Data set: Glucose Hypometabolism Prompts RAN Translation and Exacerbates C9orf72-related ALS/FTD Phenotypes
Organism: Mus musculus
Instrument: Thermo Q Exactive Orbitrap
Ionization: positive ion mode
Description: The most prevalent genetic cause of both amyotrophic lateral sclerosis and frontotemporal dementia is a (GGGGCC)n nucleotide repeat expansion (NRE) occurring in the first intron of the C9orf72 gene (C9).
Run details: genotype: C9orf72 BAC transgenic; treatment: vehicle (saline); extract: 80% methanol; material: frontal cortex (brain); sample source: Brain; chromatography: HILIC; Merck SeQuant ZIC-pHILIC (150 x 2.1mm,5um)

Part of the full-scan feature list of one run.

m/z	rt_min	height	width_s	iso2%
231.133	8.14	1.6e5	8	-
302.206	8.14	1.4e5	11	-
113.071	8.14	1.2e5	27	-
399.161	8.14	9.7e4	8	-
270.143	8.14	7.5e4	24	-
239.087	8.14	6.8e4	11	-
139.086	8.14	4.7e4	45	-
299.117	8.14	4.7e4	10	-
198.025	8.14	4.5e4	11	-
171.089	8.14	3.2e4	10	-
153.040	8.14	3.1e4	10	-
329.004	8.14	3.1e4	68	-
200.026	8.14	3.0e4	10	-
126.102	8.14	2.8e4	64	-
164.081	8.14	2.7e4	48	-
242.036	8.14	2.6e4	7	-
163.125	8.14	2.4e4	22	-
119.092	8.14	2.2e4	7	-
74.096	8.16	3.8e5	38	-
347.106	8.16	2.9e5	10	-
88.075	8.16	2.7e5	18	-
327.157	8.16	2.4e5	10	-
217.154	8.16	2.1e5	10	-
160.034	8.16	1.5e5	10	-
182.084	8.16	9.8e4	18	-
342.151	8.16	9.0e4	8	-
245.160	8.16	8.8e4	10	-
118.122	8.16	4.4e4	10	-
212.148	8.16	3.4e4	65	-
96.063	8.16	3.2e4	25	-
567.188	8.16	2.2e4	6	-
328.061	8.18	1.5e5	12	-
250.050	8.18	1.1e5	11	-
255.064	8.18	1.0e5	13	-
223.057	8.18	9.6e4	95	-
208.074	8.18	8.0e4	88	-
334.160	8.18	7.5e4	7	-
589.170	8.18	7.0e4	8	-
277.046	8.18	5.3e4	11	-
137.065	8.18	5.2e4	79	-
261.068	8.18	4.8e4	6	-
242.149	8.18	4.7e4	15	-
288.202	8.18	4.4e4	12	-
153.065	8.18	4.1e4	65	-
112.039	8.18	4.0e4	35	-
285.094	8.18	3.5e4	13	-
132.065	8.18	3.4e4	75	-
227.069	8.18	3.1e4	12	-
537.164	8.18	2.7e4	18	-
423.091	8.18	2.6e4	8	-
214.038	8.18	2.4e4	8	-
178.035	8.18	2.3e4	68	-
182.031	8.20	1.3e5	129	-
158.092	8.20	1.1e5	11	-
164.091	8.20	8.7e4	12	-
109.076	8.20	4.3e4	77	-
166.054	8.20	4.3e4	74	-
117.077	8.20	3.4e4	6	-
119.060	8.20	3.2e4	68	-
263.060	8.22	4.6e4	10	-
226.090	8.22	4.2e4	16	-
184.060	8.22	3.5e4	8	-
104.081	8.22	3.4e4	15	-
176.139	8.22	3.1e4	8	-
161.117	8.22	2.5e4	70	-
318.022	8.22	2.4e4	8	-
225.071	8.25	1.5e5	139	-
104.098	8.25	9.7e4	12	-
104.134	8.25	7.0e4	7	-
180.044	8.25	6.8e4	49	-
104.091	8.25	5.6e4	17	-
710.134	8.25	4.5e4	12	-
241.079	8.27	3.5e5	13	-
688.154	8.27	2.2e5	13	5
104.095	8.27	9.0e4	21	-
139.017	8.27	7.3e4	24	-
173.091	8.27	5.2e4	5	-
161.092	8.27	4.0e4	11	-
124.024	8.27	3.3e4	17	-
327.007	8.27	2.9e4	16	-
257.052	8.27	2.8e4	12	-
354.284	8.27	2.8e4	7	-
200.022	8.29	1.9e5	86	-
104.116	8.29	1.1e5	8	-
107.114	8.29	2.6e4	12	-
170.081	8.29	2.5e4	13	-
324.127	8.31	9.2e4	12	-
204.994	8.31	9.2e4	185	-
104.122	8.31	7.2e4	11	-
184.045	8.31	5.4e4	25	-
104.088	8.31	5.0e4	15	-
242.052	8.31	5.0e4	18	-
190.143	8.33	3.3e5	13	-
359.102	8.33	1.0e5	16	-
104.079	8.33	6.9e4	4	-
346.109	8.33	6.3e4	11	-
292.101	8.33	5.9e4	10	-
369.136	8.33	5.8e4	8	-
347.155	8.33	5.2e4	10	-
274.091	8.33	4.5e4	10	-
